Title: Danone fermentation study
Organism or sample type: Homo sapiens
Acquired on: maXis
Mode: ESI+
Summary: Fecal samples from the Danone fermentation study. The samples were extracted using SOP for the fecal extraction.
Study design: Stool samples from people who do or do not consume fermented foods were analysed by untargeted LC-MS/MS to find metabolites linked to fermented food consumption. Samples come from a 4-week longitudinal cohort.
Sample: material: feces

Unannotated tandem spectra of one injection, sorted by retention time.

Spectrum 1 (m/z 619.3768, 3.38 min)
617.3773:118 617.3245:151 616.3208:135 590.1887:112 503.5513:118 459.2810:135 449.1530:115 433.0732:128 430.2626:122 371.1428:131 365.1506:118 344.1638:122 343.1737:131 337.1008:401 327.2104:112 309.1896:128 307.1683:125 305.1260:250 291.1558:210 283.1734:319 279.1612:128 269.1457:177 265.1630:177 246.0509:118 225.1298:164 221.1384:217 219.1151:115 192.0746:168 180.1001:128 177.1100:680 175.0998:158 155.0692:125 149.0610:118 133.0849:999 132.0739:240 89.0595:950

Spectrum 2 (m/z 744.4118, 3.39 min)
744.4128:999 742.8648:29 742.4320:154 741.9209:205 741.4164:85 740.9117:109 740.3777:32 735.4264:19 734.9263:22 734.4306:39 733.9271:66 733.4183:77 732.9219:76 732.4088:42 570.3403:18 525.2858:43 503.8028:19 481.2651:26 445.1901:17 437.2324:15 419.2255:21 394.2168:15 287.1496:15 283.1183:15 260.1286:16 243.1219:15 239.1469:49 233.0634:19 207.0513:15 180.1006:29 177.1085:62 165.0560:18 147.0424:30 134.0910:15 133.0854:92 89.0590:62

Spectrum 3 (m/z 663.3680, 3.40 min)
663.3646:999 661.3834:65 660.8638:80 660.3605:134 653.3784:44 652.8794:96 652.3799:118 634.6782:30 605.0674:26 579.3344:26 570.2919:27 525.2866:31 497.2449:30 438.2484:32 437.2453:37 434.2176:30 415.1657:28 415.1346:44 367.2085:45 365.1371:30 351.2015:60 349.1775:48 339.1043:27 337.1052:42 309.1859:54 291.1762:26 268.1118:30 253.0796:32 221.1399:27 203.1060:30 182.0923:27 177.1131:35 133.0864:80 121.0441:29 117.0683:27 89.0580:34

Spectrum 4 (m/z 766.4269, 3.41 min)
766.4249:999 764.4426:166 764.2993:41 763.9493:200 763.8578:40 763.4180:208 762.9153:114 762.4135:96 756.4395:59 755.9276:50 755.4388:87 754.9208:59 754.4190:50 708.2073:44 666.2005:41 649.3606:50 634.0438:40 536.3069:32 525.2916:50 481.2540:45 450.2731:32 449.2234:32 437.1544:42 409.1696:32 371.2237:43 363.1019:33 351.2047:41 349.1791:88 307.0705:34 285.0648:33 247.1239:34 189.0960:34 177.1139:32 133.0876:51 90.0638:32 89.0581:59

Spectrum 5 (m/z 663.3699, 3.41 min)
663.3732:999 661.8663:106 661.3118:81 661.2775:72 661.1600:76 660.8774:178 660.3519:160 660.2750:88 653.4006:86 652.8787:234 652.3813:203 543.2747:95 532.7227:95 525.2902:76 518.2409:146 481.2734:74 417.1625:97 401.1232:69 371.2336:118 365.1301:118 353.1126:74 351.2092:86 350.2145:116 349.1643:118 337.1162:81 333.1749:79 329.8740:74 269.1544:74 265.1635:86 260.1459:74 257.1261:69 199.0931:102 177.1132:102 167.0080:74 133.0855:120 89.0592:102

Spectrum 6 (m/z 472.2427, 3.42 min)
472.2478:509 470.2628:69 469.2985:207 469.1937:63 458.6753:63 449.9061:127 446.2255:84 426.1544:65 425.2621:73 393.2213:65 390.1580:67 378.7399:69 358.7176:69 347.1581:373 345.1442:112 344.0788:76 329.0542:76 308.0478:71 303.1699:311 293.1795:91 252.0904:63 247.0824:125 213.1618:84 199.1236:67 197.0076:101 192.0387:108 181.1054:317 180.1017:999 176.1044:71 156.1385:84 156.0889:65 155.1083:73 136.0404:63 113.0613:69 110.0638:76

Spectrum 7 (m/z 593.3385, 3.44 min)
593.3337:999 591.3195:801 590.3058:117 590.2386:128 587.7106:85 471.2738:178 470.2597:137 469.2478:220 468.2511:298 466.2361:142 383.2090:146 369.1355:81 365.1329:80 346.1841:207 345.1814:747 344.1741:287 343.1629:759 343.1319:92 337.1059:185 303.1385:80 301.1429:83 285.1612:130 233.0806:107 225.1359:159 221.1322:91 212.1275:148 211.1178:91 210.1152:137 188.1025:85 177.1131:218 177.0920:81 166.0897:196 144.0807:148 134.0880:102 133.0868:472 89.0586:135

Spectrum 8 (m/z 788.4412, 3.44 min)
788.4421:999 786.9346:80 786.4086:71 785.9472:227 785.4400:135 784.9543:104 784.4206:45 780.8043:42 777.9687:82 777.4724:61 776.4499:46 661.5497:34 632.2679:39 613.3248:35 589.2695:42 583.2082:35 525.2882:35 500.2188:36 481.2605:83 438.2250:43 430.3346:36 346.2577:41 336.0818:34 299.1480:39 271.1344:32 240.8254:41 206.1034:36 203.1157:55 195.1165:35 191.0786:42 155.0725:60 151.0758:32 133.0868:51 127.0376:32 126.1028:51 89.0608:116

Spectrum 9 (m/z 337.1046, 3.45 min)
337.1046:999 335.1830:33 327.1160:6 325.6548:6 324.1355:6 317.2275:8 314.0543:8 303.2917:10 300.8816:7 293.2260:7 292.2268:21 288.0791:10 285.1561:7 277.1880:7 275.1254:7 274.2160:23 273.0613:8 268.1801:8 263.8456:7 258.8582:6 257.1389:8 236.1703:9 226.1293:7 225.0717:10 219.0931:12 218.0869:6 196.9434:7 177.1158:7 177.0349:6 166.0821:6 158.1037:9 128.8764:8 126.0874:8 113.0950:8 86.1042:10 83.0890:8

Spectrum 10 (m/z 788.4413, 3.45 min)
788.4412:999 786.4661:177 786.3352:89 785.9524:317 785.4690:239 785.4330:261 785.3280:110 784.9529:355 784.4207:148 776.9464:244 776.3745:113 731.3321:94 710.8466:97 690.3118:91 687.3759:110 677.7405:129 649.5378:105 569.3187:83 441.2335:129 438.1679:97 387.0176:110 346.2426:102 277.0967:129 277.0600:118 266.1576:94 221.1397:86 215.1308:107 213.1176:105 180.0435:83 177.1093:279 173.0809:94 149.0779:83 141.0785:89 134.0879:89 133.0828:126 89.0579:204

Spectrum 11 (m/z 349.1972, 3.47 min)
349.1985:999 347.1458:80 347.1048:43 322.6808:33 321.1342:31 321.0291:31 314.1703:50 313.1611:69 312.1724:28 306.0547:28 303.1339:29 295.1620:38 289.1771:31 289.0869:34 273.1089:38 249.9488:32 247.0793:28 246.1809:27 226.0544:33 225.0465:36 217.0526:34 213.0865:28 210.0472:36 197.0147:31 193.0774:29 175.1062:31 169.0540:43 159.1201:27 155.1047:37 152.1018:47 151.0752:38 125.0880:28 122.0700:27 121.0642:34 97.0631:41 84.0863:33

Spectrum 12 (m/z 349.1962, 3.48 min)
349.1955:999 347.2636:76 347.1805:104 346.0575:76 341.1670:76 333.2122:94 327.1589:86 310.1614:84 303.1524:84 301.0214:66 291.1253:89 288.0935:71 279.1087:68 257.1311:147 254.0837:66 253.1035:68 251.0526:71 245.1187:104 241.1182:101 205.0800:71 197.1035:68 197.0123:71 189.0008:63 187.1484:66 181.1201:107 179.0619:66 150.0464:63 137.0981:76 137.0263:68 131.0114:89 126.0959:101 107.0838:119 105.0857:84 105.0354:84 89.0617:96 83.0852:74

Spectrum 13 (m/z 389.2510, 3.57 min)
389.2505:999 387.2295:36 387.1917:28 364.1401:16 362.0067:17 349.1471:18 342.1602:27 341.1408:25 340.0755:18 337.1953:15 337.1110:16 322.1844:16 321.0683:20 315.2370:16 284.0985:20 268.0585:16 257.0470:18 256.1400:21 251.0550:16 244.1495:15 242.0090:18 235.0675:14 210.8862:15 200.0824:14 192.0394:15 190.0898:23 189.1168:23 189.0929:15 183.1404:23 175.0912:15 167.0334:15 137.0565:14 133.0979:18 107.0833:15 104.0715:18 84.0395:14

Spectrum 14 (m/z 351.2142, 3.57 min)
351.2125:999 349.2006:92 349.1653:40 344.0663:14 333.2104:21 331.2365:17 330.6805:17 308.2205:34 304.2061:25 300.8838:15 288.1168:17 285.1838:19 267.1129:14 263.0961:16 262.2174:23 245.1911:19 227.0909:16 224.1286:17 219.7639:18 192.1395:16 188.0266:16 179.1290:20 178.1185:18 173.0994:15 172.1147:16 166.0522:14 165.0879:15 160.0007:14 156.0753:15 151.0772:15 150.0937:15 136.0742:13 124.0499:14 115.0767:20 111.0762:13 100.9888:15

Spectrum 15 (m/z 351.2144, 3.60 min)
351.2128:999 349.1957:101 349.1576:18 343.1827:8 334.2410:10 333.1960:52 324.0159:11 308.7057:8 306.0466:11 296.1122:14 292.1146:11 284.1923:8 282.1059:9 275.1645:10 261.2003:11 252.1471:10 249.1125:8 247.0809:13 236.0745:9 229.0713:17 227.0574:11 221.2543:13 219.1538:11 215.1406:11 215.0299:10 210.0615:10 196.0922:8 193.1106:8 189.0873:12 183.1373:8 165.0623:13 152.0471:12 137.1009:11 135.0849:17 132.0811:20 118.9221:9

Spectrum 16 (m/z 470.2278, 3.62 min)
470.2274:412 468.2672:135 468.2287:118 467.2917:113 467.2609:208 467.2271:93 446.2058:93 443.2250:78 432.3924:78 425.2794:78 417.2764:98 410.1101:80 397.1683:90 395.1819:98 391.1628:98 386.6990:75 372.0344:95 347.1481:75 346.1486:249 345.1446:999 326.2527:75 296.2203:115 267.1154:135 249.1577:90 243.0426:163 228.0540:75 220.1123:78 215.1223:78 213.1483:83 213.1021:75 208.0528:78 207.0584:135 166.0528:83 153.0923:75 145.1036:98 138.0632:88

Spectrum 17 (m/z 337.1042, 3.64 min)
337.1047:999 335.1801:121 335.1347:7 318.2096:5 308.0688:6 301.2045:5 275.1379:5 260.1262:5 251.0761:7 233.0839:7 226.0360:5 223.1216:5 223.0614:6 219.1283:6 217.1194:8 191.0784:6 175.0712:7 172.0757:5 165.0918:7 161.0592:6 151.1241:5 136.0709:5 126.1182:8 119.0858:6 93.0710:8 86.9744:7

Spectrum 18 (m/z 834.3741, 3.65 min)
834.3746:86 830.7759:68 668.2811:63 664.6719:57 615.2409:75 609.1379:70 602.8468:65 591.2082:65 575.2059:54 539.2642:57 530.2028:197 507.2784:48 499.1744:52 489.2207:60 481.0769:48 467.1064:52 464.1162:54 463.2357:49 442.1985:48 425.3409:46 419.1166:65 406.2830:65 406.2101:48 403.2142:51 385.1795:48 364.0811:57 326.0184:51 307.1939:52 307.1484:51 305.1840:138 236.0834:49 231.0697:65 181.1030:300 180.1026:999 162.1015:82 160.0538:52

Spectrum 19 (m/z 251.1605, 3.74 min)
248.0541:849 246.0008:500 243.8708:550 241.9963:524 239.0460:650 233.1308:574 221.0720:999 215.1747:700 199.0098:500 189.1224:450 179.0605:700 178.0479:824 167.1035:574 166.0713:650 164.9867:424 149.0129:849 142.9776:500 121.0658:974 120.0924:424 110.0702:550

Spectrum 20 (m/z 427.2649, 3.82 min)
427.2681:999 425.2915:69 425.2122:90 424.7330:39 389.2431:38 386.1338:44 375.2191:32 351.2211:48 337.1297:30 335.2257:33 313.1543:31 306.8143:29 303.0068:28 300.1876:39 297.1059:30 285.1562:28 279.1301:35 277.1371:40 268.0978:29 259.0919:31 249.1893:29 242.1200:30 230.1127:35 227.0421:28 215.0261:32 213.1414:28 206.1224:28 205.1268:44 203.1279:28 195.1179:31 180.0433:37 177.0330:41 157.0811:56 155.0692:47 147.1102:33 125.1001:35

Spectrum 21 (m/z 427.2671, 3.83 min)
427.2653:999 425.3045:42 425.2489:116 413.4154:40 411.2469:35 409.1845:63 392.1886:31 372.7243:42 369.1980:39 349.0423:36 345.2339:32 300.1658:33 293.1811:35 290.2299:46 279.1373:33 265.1438:42 257.0949:40 255.0987:58 253.1601:33 241.1228:63 235.1468:61 227.0405:41 220.1512:36 212.1370:32 209.1539:39 205.1911:35 196.0964:41 191.1059:32 182.8274:32 181.0672:33 157.0982:36 144.1033:69 130.0918:39 128.0720:45 100.0698:32 83.0665:39

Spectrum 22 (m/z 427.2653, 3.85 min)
427.2646:999 425.6525:79 425.3029:75 425.2460:117 425.1952:61 424.2943:77 418.2452:81 399.0366:61 380.1391:83 376.1442:57 373.2122:65 355.1204:57 353.6627:55 332.1821:63 328.0810:65 307.1853:65 305.2088:59 295.1497:81 291.1518:99 259.1203:67 253.1402:61 247.1171:59 243.1043:71 233.1237:61 227.1054:69 208.1720:57 205.0595:65 191.1089:73 187.1118:61 178.1296:67 171.0847:67 151.0490:85 138.0590:54 135.0820:67 127.0758:59 117.0725:61

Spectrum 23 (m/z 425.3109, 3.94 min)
425.3155:782 423.2255:999 423.1682:941 422.2586:391 409.3105:405 409.2088:478 407.8489:405 407.2446:434 406.1607:434 389.1219:434 388.2429:449 358.1973:420 345.2069:478 344.2575:478 326.1477:434 306.0862:405 293.1819:420 293.0310:405 275.1911:478 270.1169:391 268.0910:405 253.0969:434 249.0767:463 233.1745:825 225.1479:376 211.0971:420 211.0570:463 201.1660:478 182.0311:478 177.1210:391 163.0731:695 137.0605:507 123.1176:637 121.1042:478 117.0920:478 77.0586:376

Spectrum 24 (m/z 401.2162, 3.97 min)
401.2131:999 399.3087:107 399.1959:144 387.2390:234 385.2487:101 383.3151:95 383.2071:165 382.2267:98 372.1914:84 360.1426:92 337.2362:115 336.2269:95 320.6889:95 302.0443:124 296.0563:110 295.2004:115 233.8261:98 227.1252:124 219.0979:92 217.1477:248 214.1523:104 213.1613:95 213.1133:208 189.1096:107 183.1220:87 175.0870:153 171.0981:179 171.0437:87 163.0811:193 157.0824:87 139.0682:101 131.0921:90 125.0946:156 125.0790:92 105.0320:81 97.1044:107

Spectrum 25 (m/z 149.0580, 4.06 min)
149.0592:999 135.1045:57 121.0882:23 111.0428:18 105.0333:218

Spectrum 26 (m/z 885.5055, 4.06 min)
883.4960:547 882.4804:260 812.5742:253 771.5056:240 761.4144:246 714.2371:253 684.5939:233 682.8940:233 669.2990:233 646.8732:226 633.3345:267 615.1710:280 595.3774:267 594.3380:575 593.3394:636 581.3483:335 487.2929:267 470.2510:253 469.2606:294 468.2569:356 458.2657:349 456.2404:233 437.2049:246 403.2228:260 354.2303:246 353.2491:287 344.1807:226 343.1666:999 341.0547:226 281.8328:280 274.1100:226 205.1025:274 181.1024:240 180.0989:732 171.1171:226 131.0841:219

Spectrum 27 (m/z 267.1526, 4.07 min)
267.1536:999 249.1910:77 249.1085:38 248.2031:66 248.1622:34 238.1396:60 222.1802:42 216.1812:104 215.0133:55 207.0384:34 201.0781:64 187.1393:34 183.9654:51 180.0818:36 168.0857:45 167.1053:38 161.0935:55 123.0717:83 105.0301:74 101.0583:72

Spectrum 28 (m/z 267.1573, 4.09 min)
267.1548:999 265.2552:71 259.1225:57 250.1481:231 249.1492:130 247.1273:71 231.1212:71 231.0599:46 227.0589:62 226.2494:65 224.1057:54 222.9881:81 210.0930:57 205.1624:95 203.1487:81 203.1048:79 179.0116:52 173.0949:79 169.0807:81 165.0885:62 153.1274:122 144.9762:62 143.0614:95 137.0977:43 133.1055:62 133.0636:71 130.0261:117 95.0835:81 81.0680:65

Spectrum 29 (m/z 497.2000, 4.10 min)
497.1962:999 495.3567:71 495.2653:137 495.2242:100 494.3158:95 494.2713:73 494.2186:66 459.3084:155 441.2327:71 437.1971:160 435.2170:77 421.2612:69 417.2696:66 416.1093:77 401.1586:77 383.1650:64 359.2255:64 354.1568:84 326.1649:84 323.2659:75 317.1364:84 261.1100:224 258.1272:71 245.1626:86 224.0647:82 220.8007:66 189.1330:115 182.0823:89 175.1121:104 156.1026:64 133.1008:102 131.0889:97 127.1084:66 119.0886:71 117.0539:62 95.0843:62

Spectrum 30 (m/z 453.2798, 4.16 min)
453.2831:999 451.2786:125 451.2172:76 450.3336:39 445.9712:43 437.3058:43 437.2466:57 421.0376:39 377.2791:43 375.1126:49 374.9650:50 343.2705:43 339.0807:57 338.1140:42 303.0898:56 299.1701:60 288.1295:57 287.1637:56 275.1291:46 267.1213:157 265.1489:42 264.1594:43 245.1335:60 245.0766:38 227.1281:106 211.0954:114 199.1073:43 191.1055:38 189.1124:57 169.1628:46 157.9754:39 147.1110:45 147.0492:39 135.1814:60 125.0605:38 87.0417:41

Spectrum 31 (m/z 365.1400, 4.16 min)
365.1359:999 363.2213:33 363.1574:53 355.2047:26 349.1845:17 347.1859:20 331.2234:25 317.0276:20 314.2050:29 305.1758:21 304.1573:20 299.7329:17 299.1335:20 285.1808:17 284.1669:25 276.1564:23 274.0652:21 273.1624:20 241.1093:23 227.0940:21 225.1727:17 220.0710:19 217.1914:23 207.1138:25 199.1492:20 170.0917:17 167.0329:19 163.0691:18 161.0965:28 159.0786:16 151.0611:24 125.0935:29 117.9948:16 115.0566:19 105.0662:16 95.0856:22

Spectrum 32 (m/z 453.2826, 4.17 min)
453.2821:999 451.2630:85 451.2346:80 451.1650:17 450.2548:22 447.1455:15 436.2964:19 435.2704:22 435.2128:28 425.7334:16 419.2401:18 415.2080:29 408.2182:19 397.2093:15 388.2143:18 379.8391:20 351.2473:25 338.1785:18 331.2031:22 285.0640:17 284.1474:16 269.1838:20 267.0651:22 263.0292:16 249.8997:15 227.1281:57 225.1036:22 221.1308:18 204.0614:16 168.0998:16 149.0985:17 141.0476:17 133.1036:36 125.0955:28 104.0538:21 85.0683:24

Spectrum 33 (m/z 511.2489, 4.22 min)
511.2497:999 509.2968:124 508.3181:62 491.3338:82 491.2999:51 491.1157:56 477.2040:74 473.3335:67 459.2547:60 452.3112:51 450.2828:73 447.2597:96 416.1732:60 362.1390:60 343.6786:74 342.1366:49 301.1732:54 294.1760:49 287.1609:58 267.1509:60 267.0984:93 261.2090:49 241.1530:78 215.1152:54 205.1214:62 189.1679:54 189.0620:49 168.1082:53 167.0788:67 163.0874:49 149.1328:58 143.1109:67 134.1028:67 123.1087:62 123.0790:53 105.0337:62

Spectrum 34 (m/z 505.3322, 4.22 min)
505.3327:999 503.2917:90 503.2686:61 503.2112:45 502.2633:37 488.3492:44 488.3170:38 488.2532:40 471.2560:43 461.2997:35 402.2503:39 395.2091:35 361.2550:36 335.1458:52 329.0490:33 317.1341:40 308.1356:45 293.1818:47 289.1093:33 285.1467:43 245.1375:75 226.0912:40 197.0465:36 181.0856:40 179.0772:36 168.0599:38 167.1458:36 163.1067:33 158.0990:32 143.0657:35 140.0672:42 139.1144:35 131.0714:38 123.0497:38 95.0868:55 83.9416:39

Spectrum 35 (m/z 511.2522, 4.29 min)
511.2499:999 509.3076:118 509.2741:152 508.3375:45 508.3051:65 495.2823:27 492.3112:27 490.2549:31 483.5109:30 475.3153:40 473.2527:35 472.1145:41 471.2296:31 462.7654:33 455.2099:32 426.1950:35 411.2558:46 374.2256:46 335.1367:27 327.1668:35 295.0840:31 267.7448:26 256.1491:26 244.1843:31 235.1371:31 209.1527:35 207.1345:43 193.0795:41 167.1030:27 159.1181:29 155.1073:32 143.0648:31 141.0182:31 120.0971:28 118.0794:28 113.0630:33

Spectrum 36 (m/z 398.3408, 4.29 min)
398.3410:999 396.2926:52 396.2015:37 386.2221:21 381.9439:20 378.1891:31 373.1494:26 369.2008:23 365.1671:38 363.2483:20 361.2387:20 349.1240:29 337.1065:29 315.1245:28 289.9306:24 289.0073:34 285.1028:20 282.1994:22 255.1088:30 234.1221:24 225.1597:22 214.9577:26 210.1867:20 205.1179:23 197.1115:24 179.0040:19 169.1038:25 167.0374:21 151.1192:20 149.0552:24 145.0993:19 127.1080:26 107.0868:22 105.0303:51 99.0799:43 83.0541:28

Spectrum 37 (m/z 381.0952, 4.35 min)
381.0989:999 379.3026:161 379.2646:126 379.2145:132 379.1863:99 379.1547:81 376.1019:57 364.1924:77 361.1964:59 345.2021:48 341.0866:55 335.1880:71 333.1597:46 322.1556:86 322.0992:59 320.2196:62 303.1914:55 298.1430:73 282.1847:59 251.1786:77 249.1504:88 249.1223:46 238.0014:64 233.0826:187 226.1193:57 200.0504:59 182.1127:46 179.0034:49 166.9924:51 157.0826:79 141.1250:51 136.1177:81 126.0892:59 116.0719:46 85.0285:64 82.9475:60

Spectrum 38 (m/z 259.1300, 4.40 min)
257.2753:312 254.0797:578 249.0371:359 241.2142:406 241.1097:281 240.2626:999 223.0432:390 217.0683:312 215.1164:406 209.0458:281 151.1380:437 145.0655:406 101.0617:437 83.0861:359 81.0704:312

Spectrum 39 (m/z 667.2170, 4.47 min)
665.3655:95 665.3187:49 664.2938:39 619.3007:47 615.3591:34 605.0499:46 595.3453:35 558.1885:36 554.2691:34 517.1765:45 443.7559:34 379.9196:36 377.2153:40 373.1614:44 355.2007:37 354.1038:165 353.2319:77 353.0997:999 343.1658:47 338.1159:106 338.0926:69 337.1051:440 319.1455:34 306.2412:32 275.1918:32 229.0935:36 227.0965:41 195.1028:31 179.1435:34 155.0850:35 153.0178:34 145.0287:32 143.0792:37 136.0061:37 127.0374:44 120.0930:61

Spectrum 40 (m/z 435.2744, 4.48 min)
435.2700:999 433.2693:123 433.2363:124 433.1744:67 432.7402:39 416.2680:51 415.2338:56 405.8919:45 399.2338:51 378.1838:39 365.0325:48 361.2064:56 351.1843:37 337.1086:68 326.1581:53 313.2561:36 306.8371:45 303.1620:36 267.2055:155 235.1664:45 233.0610:42 227.1276:77 224.1637:37 208.0806:40 204.1743:119 199.1227:37 183.0656:41 179.1086:66 177.0901:35 165.1287:43 158.0850:40 157.0814:40 147.1225:39 122.0992:37 109.0957:41 107.0819:35
